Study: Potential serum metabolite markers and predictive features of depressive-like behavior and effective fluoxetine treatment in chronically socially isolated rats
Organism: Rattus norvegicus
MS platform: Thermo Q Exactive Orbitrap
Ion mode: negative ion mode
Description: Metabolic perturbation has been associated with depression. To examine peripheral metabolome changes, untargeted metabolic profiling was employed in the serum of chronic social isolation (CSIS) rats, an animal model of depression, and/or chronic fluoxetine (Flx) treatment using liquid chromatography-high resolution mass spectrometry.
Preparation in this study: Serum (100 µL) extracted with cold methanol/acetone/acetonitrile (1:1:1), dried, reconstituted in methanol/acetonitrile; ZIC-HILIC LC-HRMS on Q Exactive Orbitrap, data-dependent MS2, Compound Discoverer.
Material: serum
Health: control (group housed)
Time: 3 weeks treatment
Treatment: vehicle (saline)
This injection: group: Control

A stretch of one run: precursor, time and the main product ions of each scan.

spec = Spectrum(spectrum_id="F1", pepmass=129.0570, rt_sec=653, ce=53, data={51.903: 64, 89.999: 100, 101.011: 86, 126.040: 89})

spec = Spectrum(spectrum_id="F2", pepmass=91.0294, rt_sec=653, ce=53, data={78.190: 24, 91.030: 100})

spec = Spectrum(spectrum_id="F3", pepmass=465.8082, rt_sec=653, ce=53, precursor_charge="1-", data={53.313: 35, 56.455: 34, 56.529: 37, 75.217: 41, 91.975: 100, 126.510: 49, 150.738: 43, 191.501: 51, 247.126: 44, 288.642: 51})

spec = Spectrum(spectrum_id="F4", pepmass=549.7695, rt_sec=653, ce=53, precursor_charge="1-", data={83.101: 87, 91.975: 100, 173.822: 87, 231.085: 94})

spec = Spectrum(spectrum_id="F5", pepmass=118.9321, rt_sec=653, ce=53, data={51.019: 37, 59.014: 57, 71.014: 56, 71.090: 47, 91.973: 100, 91.979: 61})

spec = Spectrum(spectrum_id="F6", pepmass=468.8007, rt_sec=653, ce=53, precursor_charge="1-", data={91.977: 100, 163.821: 68, 272.810: 83, 353.185: 82, 416.310: 91})

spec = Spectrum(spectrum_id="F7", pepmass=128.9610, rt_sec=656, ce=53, data={50.880: 65, 72.313: 65, 79.927: 74, 88.616: 70, 91.130: 80, 120.890: 100})

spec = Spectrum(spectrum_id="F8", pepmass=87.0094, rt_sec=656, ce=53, data={70.367: 13, 79.734: 13, 87.009: 100})

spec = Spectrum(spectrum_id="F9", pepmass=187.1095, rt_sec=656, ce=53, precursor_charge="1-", data={55.292: 14, 69.078: 16, 113.635: 15, 136.246: 14, 145.099: 71, 171.422: 19, 187.110: 100})

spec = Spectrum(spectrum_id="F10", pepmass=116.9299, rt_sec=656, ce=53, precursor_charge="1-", data={53.634: 95, 62.483: 100, 100.566: 84})

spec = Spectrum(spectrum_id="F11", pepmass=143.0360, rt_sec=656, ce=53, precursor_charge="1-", data={58.379: 78, 66.312: 100, 66.362: 83, 70.136: 87, 72.907: 93, 79.828: 94, 104.259: 92, 113.138: 91})

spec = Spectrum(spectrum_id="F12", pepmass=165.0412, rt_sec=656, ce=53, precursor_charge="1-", data={66.010: 8, 67.014: 4, 79.958: 100, 106.982: 5, 124.009: 50})

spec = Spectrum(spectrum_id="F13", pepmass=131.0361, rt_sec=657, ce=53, data={54.524: 48, 67.194: 55, 85.030: 64, 85.067: 100})

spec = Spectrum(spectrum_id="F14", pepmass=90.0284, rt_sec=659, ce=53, data={90.028: 100})

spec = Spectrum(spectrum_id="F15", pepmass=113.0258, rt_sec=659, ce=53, data={52.344: 12, 53.253: 13, 57.034: 28, 57.444: 12, 68.877: 18, 68.996: 51, 85.030: 100, 89.771: 16, 91.485: 15, 93.149: 20, 110.358: 16})

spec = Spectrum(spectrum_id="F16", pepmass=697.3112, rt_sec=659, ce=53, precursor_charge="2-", data={104.540: 11, 109.019: 16, 130.065: 11, 185.190: 11, 342.344: 15, 553.382: 14, 602.008: 18, 612.158: 13, 697.312: 100, 1309.007: 15})

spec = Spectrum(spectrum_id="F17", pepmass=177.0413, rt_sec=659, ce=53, data={59.014: 100, 60.948: 39, 63.047: 43, 71.014: 53, 91.976: 52, 118.842: 53})

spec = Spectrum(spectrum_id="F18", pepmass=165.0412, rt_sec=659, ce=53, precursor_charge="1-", data={50.080: 18, 59.014: 25, 75.009: 100, 165.041: 58})

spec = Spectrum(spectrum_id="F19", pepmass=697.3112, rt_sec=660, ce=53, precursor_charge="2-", data={107.200: 24, 108.253: 26, 115.994: 31, 236.469: 26, 269.348: 27, 292.850: 24, 324.662: 25, 376.249: 32, 386.442: 27, 477.883: 25, 624.358: 27, 697.312: 100, 723.835: 30, 1112.531: 34})

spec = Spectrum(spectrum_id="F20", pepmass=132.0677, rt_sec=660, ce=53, data={59.634: 71, 61.535: 78, 74.904: 82, 77.429: 79, 80.775: 87, 89.636: 85, 121.744: 100, 122.274: 87})

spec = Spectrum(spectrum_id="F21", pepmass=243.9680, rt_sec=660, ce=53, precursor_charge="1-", data={51.808: 72, 67.199: 75, 72.802: 82, 86.723: 89, 91.972: 92, 97.677: 93, 110.919: 88, 134.695: 99, 158.636: 93, 166.415: 100})

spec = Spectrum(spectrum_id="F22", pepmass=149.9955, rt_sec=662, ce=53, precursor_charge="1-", data={55.789: 88, 58.729: 87, 60.884: 87, 79.827: 93, 83.776: 91, 91.974: 100, 92.415: 91, 126.988: 95, 145.643: 100})

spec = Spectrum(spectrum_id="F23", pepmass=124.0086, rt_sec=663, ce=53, data={79.958: 100, 124.009: 49})

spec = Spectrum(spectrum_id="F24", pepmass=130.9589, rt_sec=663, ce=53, data={51.921: 72, 69.035: 100, 85.067: 99})

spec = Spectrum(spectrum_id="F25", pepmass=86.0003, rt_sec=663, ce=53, data={57.533: 19, 66.039: 21, 84.281: 22, 86.000: 100})

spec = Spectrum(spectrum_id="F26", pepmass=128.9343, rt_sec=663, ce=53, data={53.722: 75, 54.007: 96, 65.690: 91, 65.792: 84, 68.486: 81, 69.434: 73, 77.200: 100, 84.944: 85, 86.287: 85})

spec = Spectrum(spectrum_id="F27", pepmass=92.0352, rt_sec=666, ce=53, data={52.304: 8, 56.360: 8, 74.953: 8, 92.035: 100})

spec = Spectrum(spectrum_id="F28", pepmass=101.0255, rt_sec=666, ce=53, data={59.014: 62, 73.030: 100, 86.948: 37, 101.026: 69})

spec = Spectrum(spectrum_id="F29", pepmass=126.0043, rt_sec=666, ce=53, data={81.954: 100, 81.961: 15, 126.005: 49})

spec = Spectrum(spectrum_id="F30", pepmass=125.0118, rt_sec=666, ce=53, data={79.958: 100, 80.957: 26, 80.962: 4, 125.013: 33})

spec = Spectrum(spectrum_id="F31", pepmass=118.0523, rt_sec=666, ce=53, data={67.958: 30, 72.009: 72, 74.025: 100, 97.063: 32, 118.053: 37})

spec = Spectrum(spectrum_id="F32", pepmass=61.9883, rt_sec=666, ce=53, data={57.029: 1, 61.988: 100})

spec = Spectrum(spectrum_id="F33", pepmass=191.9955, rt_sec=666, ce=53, data={79.958: 100, 91.976: 12, 116.013: 8, 124.009: 65})

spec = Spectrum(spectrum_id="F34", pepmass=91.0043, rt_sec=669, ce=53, data={54.071: 84, 83.256: 100, 84.975: 87})

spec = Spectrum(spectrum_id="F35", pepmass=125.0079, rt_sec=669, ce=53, data={79.958: 100, 80.957: 30, 80.962: 5})

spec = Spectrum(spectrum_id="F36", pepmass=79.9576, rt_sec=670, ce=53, data={79.958: 100})

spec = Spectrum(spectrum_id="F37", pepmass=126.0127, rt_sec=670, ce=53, data={81.954: 100, 81.961: 14, 126.013: 8})

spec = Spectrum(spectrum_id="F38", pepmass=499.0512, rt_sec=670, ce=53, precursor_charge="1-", data={79.958: 87, 91.971: 22, 91.976: 33, 117.897: 17, 122.005: 19, 124.009: 100, 133.935: 20, 138.049: 19, 249.021: 25, 273.311: 21, 426.072: 19})

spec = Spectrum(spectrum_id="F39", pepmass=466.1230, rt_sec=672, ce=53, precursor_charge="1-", data={79.958: 100, 124.009: 55, 466.125: 6})

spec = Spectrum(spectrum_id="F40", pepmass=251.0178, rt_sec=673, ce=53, data={69.006: 39, 79.958: 100, 81.954: 76, 91.975: 65, 124.008: 48, 126.005: 70, 180.022: 44})

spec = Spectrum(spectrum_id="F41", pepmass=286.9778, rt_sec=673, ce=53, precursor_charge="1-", data={72.101: 5, 79.958: 100, 124.009: 63, 136.933: 5})

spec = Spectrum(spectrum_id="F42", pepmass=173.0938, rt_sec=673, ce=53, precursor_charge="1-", data={56.870: 7, 91.974: 22, 104.589: 8, 131.084: 14, 173.094: 100})

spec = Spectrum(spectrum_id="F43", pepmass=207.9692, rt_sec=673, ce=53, data={54.561: 41, 54.921: 35, 60.819: 49, 79.958: 100, 110.212: 49, 120.277: 43})

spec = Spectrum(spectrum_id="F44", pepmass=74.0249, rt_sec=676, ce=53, data={55.965: 1, 74.025: 100})

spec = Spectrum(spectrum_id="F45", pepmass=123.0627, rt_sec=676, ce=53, data={75.013: 61, 77.029: 100, 79.958: 19, 123.063: 38})

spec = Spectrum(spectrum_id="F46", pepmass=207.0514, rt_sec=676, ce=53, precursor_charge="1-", data={111.712: 100})

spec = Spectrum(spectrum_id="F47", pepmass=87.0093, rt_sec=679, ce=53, data={56.976: 12, 61.249: 13, 87.009: 100})

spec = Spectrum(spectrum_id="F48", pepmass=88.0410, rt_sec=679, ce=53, data={78.755: 3, 88.041: 100})

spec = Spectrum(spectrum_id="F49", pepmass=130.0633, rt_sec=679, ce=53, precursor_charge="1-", data={88.041: 100, 89.045: 5, 128.037: 12})

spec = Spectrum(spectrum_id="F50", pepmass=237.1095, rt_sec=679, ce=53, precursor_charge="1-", data={72.009: 38, 74.025: 51, 118.053: 100, 186.051: 22})

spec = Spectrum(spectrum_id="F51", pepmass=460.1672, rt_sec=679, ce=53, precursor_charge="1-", data={58.899: 47, 74.025: 80, 79.072: 55, 91.977: 100, 108.119: 65, 277.021: 73, 288.867: 75})

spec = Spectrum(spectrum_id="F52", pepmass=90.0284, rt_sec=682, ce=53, data={56.864: 4, 61.385: 4, 62.671: 3, 69.972: 5, 71.553: 4, 90.028: 100})

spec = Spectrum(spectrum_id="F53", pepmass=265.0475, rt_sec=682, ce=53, data={79.958: 100, 91.974: 31, 101.920: 30, 117.143: 31, 124.009: 48, 236.806: 32})

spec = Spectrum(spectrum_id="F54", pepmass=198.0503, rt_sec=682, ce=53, data={88.041: 100, 130.063: 11})

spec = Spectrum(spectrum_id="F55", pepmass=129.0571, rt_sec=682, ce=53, data={58.468: 97, 59.403: 78, 62.700: 90, 79.216: 93, 94.839: 100, 95.840: 86})

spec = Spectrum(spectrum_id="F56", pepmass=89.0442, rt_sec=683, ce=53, data={71.014: 100, 72.993: 17, 87.009: 73})

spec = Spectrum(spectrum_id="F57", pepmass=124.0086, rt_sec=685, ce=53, data={78.896: 3, 79.958: 100, 109.964: 4, 124.009: 51})

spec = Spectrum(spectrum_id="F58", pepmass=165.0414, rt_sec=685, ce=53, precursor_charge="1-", data={52.308: 65, 53.764: 73, 60.979: 79, 62.938: 81, 71.182: 77, 114.706: 94, 128.577: 100})

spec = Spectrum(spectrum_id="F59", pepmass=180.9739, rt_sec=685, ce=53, data={58.855: 8, 63.256: 8, 66.569: 9, 78.577: 10, 91.974: 10, 108.253: 10, 112.987: 100, 126.520: 10, 165.925: 10, 176.288: 12})

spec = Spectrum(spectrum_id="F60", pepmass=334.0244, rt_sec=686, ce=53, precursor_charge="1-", data={88.041: 100, 112.053: 3, 112.987: 13, 130.063: 13, 198.051: 21})

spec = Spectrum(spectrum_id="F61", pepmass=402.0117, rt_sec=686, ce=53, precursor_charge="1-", data={88.041: 100, 112.053: 4, 112.987: 15, 130.063: 15, 180.974: 6, 198.051: 10, 266.036: 7, 334.025: 8})

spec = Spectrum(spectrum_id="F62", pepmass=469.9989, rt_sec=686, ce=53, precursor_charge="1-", data={88.041: 100, 91.977: 3, 112.987: 28, 130.063: 18, 156.030: 5, 198.050: 4, 248.961: 15, 334.024: 19, 402.011: 11})

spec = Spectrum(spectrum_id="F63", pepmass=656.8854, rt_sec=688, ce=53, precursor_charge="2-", data={112.987: 100, 180.974: 4, 248.960: 5, 316.947: 6, 384.935: 27, 452.923: 16, 520.910: 41, 588.898: 10})
